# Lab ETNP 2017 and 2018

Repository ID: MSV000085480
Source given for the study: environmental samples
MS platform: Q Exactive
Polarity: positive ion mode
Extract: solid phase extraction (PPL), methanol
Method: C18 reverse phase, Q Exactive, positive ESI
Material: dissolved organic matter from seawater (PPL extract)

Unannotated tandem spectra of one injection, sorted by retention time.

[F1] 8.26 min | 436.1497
436.1487 100
81.0702 12
419.2057 8
383.2211 7
400.1727 7
401.2323 7
392.1595 7
119.0855 7
365.2128 7
85.0647 6
171.1170 6
107.0852 6
109.1011 5
401.2745 5
327.1936 5
95.0491 5
187.0962 5
211.1115 4
159.1173 4
123.1170 4
91.0547 4
131.0855 4

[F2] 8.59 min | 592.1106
592.1094 100
556.1339 12
105.0696 7
340.9803 6
138.0903 6

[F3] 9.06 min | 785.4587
785.4594 100
725.4338 13
707.4231 10
98.7043 6
83.6073 6

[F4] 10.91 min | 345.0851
345.0851 100
327.2326 11
83.0491 11
121.1014 10
95.0855 9
107.0856 9
147.1162 8
81.0702 8
93.0702 7
149.0946 7
318.7178 7
196.7903 6
79.0546 6
